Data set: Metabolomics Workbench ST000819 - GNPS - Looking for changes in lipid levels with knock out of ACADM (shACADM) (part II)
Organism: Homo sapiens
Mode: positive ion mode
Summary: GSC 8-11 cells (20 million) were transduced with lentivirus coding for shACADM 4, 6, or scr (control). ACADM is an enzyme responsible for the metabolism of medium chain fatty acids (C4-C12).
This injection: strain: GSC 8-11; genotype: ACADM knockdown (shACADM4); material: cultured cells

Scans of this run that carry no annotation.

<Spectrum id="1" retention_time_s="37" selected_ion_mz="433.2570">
<productMz>416.2153 415.2113 398.2046 388.1854 282.1416 281.1366 136.0834 135.0803 129.0538 120.0889 119.0856 107.0857</productMz>
<rel_int>999 30 29 25 80 51 106 164 21 230 396 30</rel_int>
</Spectrum>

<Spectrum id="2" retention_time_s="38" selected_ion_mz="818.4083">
<productMz>818.4123 432.2370 415.2109 404.2062 387.1808 281.1342 119.0851</productMz>
<rel_int>467 519 999 176 322 44 84</rel_int>
</Spectrum>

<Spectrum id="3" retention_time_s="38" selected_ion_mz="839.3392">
<productMz>839.3386 453.1670 425.1348</productMz>
<rel_int>251 999 314</rel_int>
</Spectrum>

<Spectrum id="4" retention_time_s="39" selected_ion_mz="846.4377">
<productMz>846.4420 432.2378 415.2112 281.1379 119.0860</productMz>
<rel_int>459 579 999 51 90</rel_int>
</Spectrum>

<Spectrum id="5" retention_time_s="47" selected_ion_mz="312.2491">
<productMz>312.2519 295.2247 295.1838 295.1569 294.2184 277.2135 277.1459 276.1875 268.2239 267.2219 267.1994 259.2040 252.1918 252.0697 249.2163 237.1775 221.1104 183.1022 151.1171 149.1339 149.0200 144.0618 139.1157 137.0979 119.0925 109.0639 88.1107 84.0809</productMz>
<rel_int>999 803 121 70 37 250 36 71 128 93 90 105 36 34 51 30 72 62 33 39 75 235 33 53 35 35 32 32</rel_int>
</Spectrum>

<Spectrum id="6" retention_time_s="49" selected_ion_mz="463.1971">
<productMz>463.1978 446.2435 446.2245 446.2057 446.1172 430.0905 430.0773 427.2034 417.3655 403.2205 389.1437 389.0894 381.1091 380.9379 380.1945 365.1400 341.0193 314.9374 311.1355 299.1600 291.2643 221.1534 202.9570 179.0789 88.1144 88.1109 59.0638</productMz>
<rel_int>999 11 73 19 61 28 17 50 74 49 11 5 162 21 21 79 10 19 14 9 9 12 15 7 8 11 162</rel_int>
</Spectrum>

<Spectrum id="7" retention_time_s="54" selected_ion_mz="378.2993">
<productMz>378.2960 361.2290 361.2007 343.2700 318.0316 295.1597 279.0911 258.9614 257.9674 256.9661 255.9833 171.1089 135.0859 102.1292 98.9771 88.1126 60.0835</productMz>
<rel_int>711 46 35 34 22 63 51 68 126 144 39 32 21 999 27 106 41</rel_int>
</Spectrum>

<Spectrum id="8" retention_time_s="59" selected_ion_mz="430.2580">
<productMz>430.2600 413.2830 413.2543 413.2396 413.2205 413.1923 395.3091 372.3235 372.2938 372.1674 310.1719 269.2847 133.0873 115.0754 88.1135 88.0758 59.0650</productMz>
<rel_int>999 37 47 51 66 43 48 41 29 47 21 41 23 27 993 59 42</rel_int>
</Spectrum>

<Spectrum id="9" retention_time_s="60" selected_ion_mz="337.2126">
<productMz>337.2141 319.2126 279.0937 274.2206 236.1376 225.1287 216.9512 214.9572 201.0434 84.0779 59.0635</productMz>
<rel_int>999 28 179 19 18 23 17 23 22 28 815</rel_int>
</Spectrum>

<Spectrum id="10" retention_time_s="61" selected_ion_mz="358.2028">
<productMz>358.2049 341.2728 341.2401 341.1961 341.0941 340.0091 313.1396 305.2376 298.1713 298.0008 297.9864 295.2210 256.9638 229.0401 228.0930 167.0824 152.0612 149.0212 98.9761 88.1161 59.0638</productMz>
<rel_int>280 61 38 21 999 20 71 24 33 89 24 24 348 56 34 23 48 46 36 52 33</rel_int>
</Spectrum>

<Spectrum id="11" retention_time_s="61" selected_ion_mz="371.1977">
<productMz>371.1956 354.3580 354.3428 354.2801 354.2318 354.2013 353.3332 353.2854 341.1930 275.2921 268.2611 129.0542 101.0585 59.0634</productMz>
<rel_int>789 28 37 55 37 28 28 55 27 24 999 46 22 877</rel_int>
</Spectrum>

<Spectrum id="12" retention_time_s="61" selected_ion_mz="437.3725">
<productMz>437.3724 420.3578 420.3398 420.1943 419.3661 402.3372 385.3138 384.3230 377.1307 367.2825 334.1774 316.9686 279.0541 266.1477 261.0450 256.9620 256.9551 217.0569 210.1795 204.9809 199.1507 163.1491 161.0019 160.9894 159.1181 137.0942 88.1175 84.0931</productMz>
<rel_int>999 41 25 99 58 234 119 142 636 46 44 43 135 112 299 94 50 179 70 46 45 31 31 31 30 28 38 30</rel_int>
</Spectrum>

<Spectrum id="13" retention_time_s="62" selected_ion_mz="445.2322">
<productMz>445.2315 428.3293 428.2913 428.1920 387.1282 367.0026 333.0992 315.1732 301.1384 296.9721 240.2256 220.9726 202.9609 166.0909 133.1388 132.1403 59.0641</productMz>
<rel_int>999 10 19 10 18 6 32 11 5 11 10 34 22 8 5 23 183</rel_int>
</Spectrum>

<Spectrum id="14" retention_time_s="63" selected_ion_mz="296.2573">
<productMz>296.2574 279.1587 223.0984 205.0849 149.0233 121.0301 57.0731</productMz>
<rel_int>61 312 24 145 999 31 39</rel_int>
</Spectrum>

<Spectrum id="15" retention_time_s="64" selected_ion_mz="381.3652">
<productMz>381.3650 364.3240 364.3105 364.2944 363.2593 322.1864 320.9829 313.2390 280.1032 279.2004 260.9458 227.2017 216.9695 211.2033 210.1868 196.1279 196.1043 195.1232 150.0306 149.0244 133.0625 103.1397 103.1300 102.1293 95.0798 85.0288 59.0619 57.0728</productMz>
<rel_int>999 17 14 17 11 5 21 43 20 15 19 27 13 13 232 25 12 29 7 14 10 9 64 102 11 84 16 7</rel_int>
</Spectrum>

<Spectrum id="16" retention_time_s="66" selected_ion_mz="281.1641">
<productMz>281.1651 263.2508 246.2320 239.1465 225.0983 222.1349 207.0893 206.0901 205.0803 197.1086 151.0270 150.0262 149.0239 123.0327 122.0313 121.0275 98.9775 65.0393 58.0779 57.0743</productMz>
<rel_int>571 51 21 57 31 23 196 58 22 28 999 775 599 35 46 53 25 20 29 72</rel_int>
</Spectrum>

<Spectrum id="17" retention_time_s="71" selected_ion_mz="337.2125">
<productMz>337.2132 320.1770 319.1883 292.2297 279.0872 254.1439 250.2266 216.9414 201.0472 152.0457 59.0852 59.0640</productMz>
<rel_int>999 52 44 21 186 49 38 33 52 25 31 983</rel_int>
</Spectrum>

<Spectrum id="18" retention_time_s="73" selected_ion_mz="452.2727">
<productMz>452.2766 435.3863 435.3716 435.2685 434.2914 434.2674 434.2400 417.3331 417.3058 399.3471 311.2580 280.2638 250.1721 239.1464 227.2004 223.1794 221.1735 219.2195 133.0846 123.1197 89.0603</productMz>
<rel_int>999 29 20 78 29 88 20 29 38 28 609 31 15 139 14 21 28 35 87 26 13</rel_int>
</Spectrum>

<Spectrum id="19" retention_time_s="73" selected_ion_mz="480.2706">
<productMz>480.2726 471.8169 463.3713 445.3714 439.2099 408.7448 379.1640 339.2528 291.2339 247.2022 133.0870 89.0612 85.1041</productMz>
<rel_int>390 154 76 37 21 45 35 999 34 40 27 27 26</rel_int>
</Spectrum>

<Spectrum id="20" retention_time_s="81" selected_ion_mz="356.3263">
<productMz>356.3224 339.3435 339.2875 339.2487 339.2125 339.1349 325.1466 325.1314 321.2789 320.2579 320.2331 279.1587 270.1135 270.0967 265.2234 249.1882 227.1294 227.0490 189.1617 161.0970 149.0945 135.1197 128.1060 88.1129 88.0867 71.0883 60.0833 59.0620</productMz>
<rel_int>999 443 170 57 251 38 93 56 128 28 18 34 17 51 33 65 160 62 42 39 25 36 35 364 19 26 32 347</rel_int>
</Spectrum>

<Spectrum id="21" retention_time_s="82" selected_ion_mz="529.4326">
<productMz>529.4304 512.2979 494.2877 476.2703 471.3849 454.3731 407.2096 388.2892 387.2826 340.2916 339.2771 313.2734 227.1617 102.0537 59.0632</productMz>
<rel_int>999 261 95 17 61 23 13 567 32 126 12 577 18 61 127</rel_int>
</Spectrum>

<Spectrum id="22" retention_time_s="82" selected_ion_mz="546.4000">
<productMz>546.3972 529.3712 529.2608 528.3453 423.3064 409.2000 407.1811 403.2322 399.2682 359.2107 335.2589 317.2534 315.1843 297.1664 291.2339 247.2028 221.1395 209.1165 184.0724 177.1079 165.0905 133.0851 121.0682 89.0619</productMz>
<rel_int>999 276 26 10 8 8 9 58 13 13 24 6 18 7 50 25 8 14 119 17 15 24 8 14</rel_int>
</Spectrum>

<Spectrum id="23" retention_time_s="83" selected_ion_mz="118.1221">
<productMz>118.1241 101.1222 100.1141 86.0981 76.1055 76.0779 74.0614 72.0819 59.0768 58.0690</productMz>
<rel_int>809 85 85 999 24 24 58 163 107 348</rel_int>
</Spectrum>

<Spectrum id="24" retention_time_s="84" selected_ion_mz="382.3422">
<productMz>382.3447 365.3225 365.2713 365.2413 365.1863 347.2314 347.2114 324.2109 323.1685 281.1634 277.9952 229.1628 189.9237 172.9420 151.1153 149.0233 133.1128 99.0823 88.1144 84.0828 59.0635</productMz>
<rel_int>999 50 25 162 12 61 152 35 59 11 22 10 9 9 24 70 23 19 69 24 360</rel_int>
</Spectrum>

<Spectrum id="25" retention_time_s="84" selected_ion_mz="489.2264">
<productMz>489.2267 429.2570 409.3700 392.3420 385.1838 383.1574 369.1619 293.1088 271.0872 229.0751 213.0826 211.0662 196.1209 137.0950 121.0713 119.0498 111.0459 105.0677 88.1088 84.0899 59.0617</productMz>
<rel_int>999 134 52 265 34 51 50 15 57 13 13 100 24 40 9 61 9 175 8 8 33</rel_int>
</Spectrum>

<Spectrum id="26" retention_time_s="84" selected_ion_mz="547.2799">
<productMz>547.2771 530.3752 529.3569 512.3677 420.9910 404.2339 403.2336 383.1492 336.2567 335.2518 292.2344 291.2249 248.2155 247.2068 221.1355 210.1160 185.0796 184.0699 177.1105 166.0924 165.0887 133.0860 124.9983 121.0651 119.0864 89.0617 71.0915 59.0627</productMz>
<rel_int>999 327 34 13 9 41 15 9 34 12 43 43 25 23 21 19 39 136 19 10 12 24 18 10 11 22 11 128</rel_int>
</Spectrum>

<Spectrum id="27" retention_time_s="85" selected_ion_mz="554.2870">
<productMz>554.2891 537.3280 537.3045 519.3189 496.3333 413.2704 371.1123 365.3013 171.1131 135.1160 131.0877</productMz>
<rel_int>999 55 66 32 90 841 37 285 19 19 26</rel_int>
</Spectrum>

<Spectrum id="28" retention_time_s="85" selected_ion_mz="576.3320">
<productMz>576.3295 541.3433 541.3071 518.3246 496.4185 479.3948 479.1925 479.1585 459.2389 457.1972 390.3108 285.2749 283.1750 184.0682 133.0872 89.0566 88.1131</productMz>
<rel_int>999 9 9 14 148 179 17 9 8 13 8 10 17 8 21 7 217</rel_int>
</Spectrum>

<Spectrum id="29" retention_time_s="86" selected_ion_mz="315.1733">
<productMz>315.1756 298.2765 298.2482 280.2684 280.2491 280.2331 263.2304 262.2234 252.2380 244.2085 195.1167 193.0980 135.1259 121.1041 117.0698 115.0532 91.0555 88.1132 59.0643</productMz>
<rel_int>895 33 156 22 69 133 24 62 20 39 73 29 25 31 999 78 200 100 39</rel_int>
</Spectrum>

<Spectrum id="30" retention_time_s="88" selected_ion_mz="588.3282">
<productMz>588.3294 571.3160 571.2925 570.3338 570.2983 553.4114 492.2477 492.2261 489.2178 389.3055 381.2390 369.1672 355.2317 222.0096 120.9628 118.1250 102.0548 100.1133</productMz>
<rel_int>999 14 15 35 15 11 14 14 26 524 12 18 12 38 14 22 20 57</rel_int>
</Spectrum>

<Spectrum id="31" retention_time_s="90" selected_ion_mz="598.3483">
<productMz>598.3490 581.4324 581.2387 563.3925 538.2802 538.2606 525.1915 525.1737 518.3435 497.3424 184.0716 89.0658</productMz>
<rel_int>999 15 58 18 30 7 22 25 24 17 245 6</rel_int>
</Spectrum>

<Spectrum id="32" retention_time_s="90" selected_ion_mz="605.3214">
<productMz>605.3214 588.3263 570.3176 389.3040 263.1636 102.0541 59.0643</productMz>
<rel_int>597 318 61 999 20 34 32</rel_int>
</Spectrum>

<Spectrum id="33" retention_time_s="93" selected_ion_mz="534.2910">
<productMz>534.2953 517.3638 478.2664 475.2233 452.3959 437.3677 435.3663 419.1945 393.2867 392.2980 391.3049 249.1217 249.1016 184.0701 162.9465 104.1066 86.0985</productMz>
<rel_int>999 8 27 151 8 19 17 11 52 5 12 6 10 6 14 30 10</rel_int>
</Spectrum>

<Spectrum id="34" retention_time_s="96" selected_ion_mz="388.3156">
<productMz>388.3177 371.3148 371.2525 371.2250 370.2710 370.1271 353.3044 353.2676 330.2918 327.0767 283.2633 259.1912 241.1810 215.1311 177.1120 173.1311 147.0712 147.0608 133.0866 129.0546 111.0458 101.0578 89.0616 88.1136 83.0478 71.0865 59.0636 57.0741</productMz>
<rel_int>999 661 84 468 42 49 20 48 33 20 24 113 131 21 31 33 22 40 49 314 82 55 84 43 28 26 500 29</rel_int>
</Spectrum>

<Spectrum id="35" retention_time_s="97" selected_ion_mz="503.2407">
<productMz>503.2426 486.3724 486.3466 460.2685 460.2482 444.2785 443.2711 421.2480 416.3695 406.3520 383.1815 362.2631 360.2035 340.2911 338.9641 336.9688 336.9208 336.9027 323.2325 292.2347 256.9651 249.1126 159.0862 133.0648 119.0864 118.1188 105.0721 59.0797</productMz>
<rel_int>999 32 134 46 77 322 27 18 35 26 42 33 25 69 40 32 24 48 78 30 23 48 16 77 211 14 138 20</rel_int>
</Spectrum>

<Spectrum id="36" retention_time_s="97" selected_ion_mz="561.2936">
<productMz>561.2949 544.4042 544.3829 544.2773 502.2500 59.0636</productMz>
<rel_int>999 12 9 5 5 109</rel_int>
</Spectrum>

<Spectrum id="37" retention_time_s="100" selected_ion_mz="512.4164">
<productMz>512.4098 495.3863 494.3571 494.3439 480.3265 477.3850 327.2870 327.2005 283.1783 257.2442 239.1503 221.1372 186.0770 185.0755 184.0724 177.1116 133.0837 125.0007 89.0600 86.0968 71.0876</productMz>
<rel_int>999 366 27 31 16 15 27 266 12 13 23 21 180 271 530 49 83 19 40 17 11</rel_int>
</Spectrum>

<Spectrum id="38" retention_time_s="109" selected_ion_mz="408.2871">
<productMz>408.2868 391.3459 391.3184 391.2827 363.3112 279.1516 223.1295 195.1356 195.1184 167.0342 156.0096 149.0438 149.0229 133.0923 89.0638 88.1109 59.0660</productMz>
<rel_int>999 26 24 134 14 28 14 17 44 16 6 9 141 6 14 10 17</rel_int>
</Spectrum>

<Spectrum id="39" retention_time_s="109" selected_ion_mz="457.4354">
<productMz>457.4306 440.2865 423.2399 422.2863 422.2688 328.2900 327.2943 169.0249 156.1101 132.1384 88.1140 88.0783 59.0680</productMz>
<rel_int>999 75 55 73 102 186 22 104 15 75 679 64 79</rel_int>
</Spectrum>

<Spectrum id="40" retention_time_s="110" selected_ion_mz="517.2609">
<productMz>517.2576 502.3358 499.2406 485.1193 458.2939 458.2598 457.2837 457.2143 414.2701 413.2568 397.1777 383.1682 338.9659 328.2985 235.1505 161.0155 119.0845 104.1194 104.1062 59.0638</productMz>
<rel_int>999 19 57 56 558 54 91 36 52 17 59 17 62 92 26 65 298 26 52 13</rel_int>
</Spectrum>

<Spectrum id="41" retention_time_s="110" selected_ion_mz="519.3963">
<productMz>519.3936 502.3392 460.3011 422.3790 405.3551 97.0667 88.1126 88.0736</productMz>
<rel_int>999 215 96 13 90 19 327 44</rel_int>
</Spectrum>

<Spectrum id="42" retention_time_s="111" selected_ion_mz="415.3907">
<productMz>415.3851 398.3329 397.3244 355.1197 352.3220 336.3282 335.3068 334.3156 319.3005 301.2966 284.3403 266.1154 254.2539 212.1988 210.1906 209.1536 196.1765 163.1398 161.1333 156.1705 142.1533 121.1035 107.0908 95.0843 89.1150 88.1142 81.0742 59.0663</productMz>
<rel_int>999 90 36 23 198 790 132 44 299 31 76 29 38 35 61 26 50 23 38 64 29 53 25 29 25 37 27 102</rel_int>
</Spectrum>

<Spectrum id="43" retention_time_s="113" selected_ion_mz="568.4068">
<productMz>568.4078 510.3543 492.3445 184.0730 104.1075</productMz>
<rel_int>148 999 70 116 30</rel_int>
</Spectrum>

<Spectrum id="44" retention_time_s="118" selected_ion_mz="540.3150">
<productMz>540.3204 532.3373 523.4238 523.3822 523.3130 522.3214 510.7752 499.3102 492.2745 489.2408 482.3617 480.2357 473.2637 445.2627 414.1928 399.3090 341.3034 338.9319 327.2878 327.1961 262.0835 203.0093 170.1237 104.1078 102.0566</productMz>
<rel_int>999 550 60 60 29 98 19 21 23 35 548 21 116 11 21 21 244 12 32 36 53 48 19 113 36</rel_int>
</Spectrum>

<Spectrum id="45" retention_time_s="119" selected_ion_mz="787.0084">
<productMz>787.0106 532.3381 473.2642 104.1077</productMz>
<rel_int>331 999 193 22</rel_int>
</Spectrum>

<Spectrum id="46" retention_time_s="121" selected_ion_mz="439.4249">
<productMz>439.4263 422.3549 421.2919 396.2597 376.3222 365.2642 352.3224 335.2989 319.1927 285.2968 284.2897 267.2866 266.2839 240.1500 239.1472 88.1130 88.0788 59.0646</productMz>
<rel_int>999 65 117 19 12 48 128 26 16 110 24 190 38 23 28 602 21 13</rel_int>
</Spectrum>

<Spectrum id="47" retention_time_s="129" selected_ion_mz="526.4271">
<productMz>526.4321 524.6839 509.4030 508.3036 491.4124 466.1844 465.1796 444.1162 421.2708 406.2312 406.1781 354.3036 341.3046 341.1864 327.1983 283.2646 227.1954 221.1491 200.0936 199.0921 198.0877 186.0804 185.0757 184.0725 177.1147 169.1327 133.0860 89.0619</productMz>
<rel_int>999 16 258 66 16 54 21 21 55 11 20 32 178 19 124 34 30 19 18 33 58 28 47 62 27 19 62 42</rel_int>
</Spectrum>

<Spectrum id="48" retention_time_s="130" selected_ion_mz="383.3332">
<productMz>383.3288 366.1543 365.3418 365.3174 325.2908 325.2746 322.9883 308.2564 301.2119 245.2276 104.9951 84.0804 81.0702 59.0640</productMz>
<rel_int>999 10 13 29 16 11 12 16 373 8 23 8 16 23</rel_int>
</Spectrum>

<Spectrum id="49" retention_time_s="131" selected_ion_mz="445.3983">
<productMz>445.3940 428.3960 428.3500 428.3255 428.2740 427.3793 410.2661 387.2368 363.2595 341.2057 341.0133 301.2187 295.1982 88.1133 88.0875 88.0766 59.0635</productMz>
<rel_int>999 50 39 163 24 31 36 30 29 28 21 33 39 939 21 115 123</rel_int>
</Spectrum>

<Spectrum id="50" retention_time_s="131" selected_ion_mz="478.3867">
<productMz>478.3859 461.3630 461.2763 443.3417 443.3268 443.2678 437.2206 437.1693 425.3451 418.2492 401.2414 396.2456 395.2177 393.2228 383.3209 377.1950 358.2320 358.2140 355.0756 344.1812 299.1842 298.2049 298.1864 296.1973 295.1902 140.1017 88.1113 85.0302</productMz>
<rel_int>999 40 64 39 22 37 21 37 24 36 28 20 21 27 31 500 33 39 72 29 24 36 26 56 59 21 117 20</rel_int>
</Spectrum>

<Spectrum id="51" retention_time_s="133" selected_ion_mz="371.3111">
<productMz>354.3757 354.3337 354.3116 354.2301 354.1796 353.1948 353.1590 337.3191 330.2466 330.2064 325.2203 319.2891 313.1635 311.1776 310.3093 309.1579 294.2017 282.2835 199.0357 147.0668 135.1173 132.1435 129.0534 123.0425 118.0621 111.0424 83.0539 59.0633</productMz>
<rel_int>436 697 319 348 232 232 58 227 280 56 223 110 818 218 163 163 106 207 87 150 323 71 240 103 101 348 84 999</rel_int>
</Spectrum>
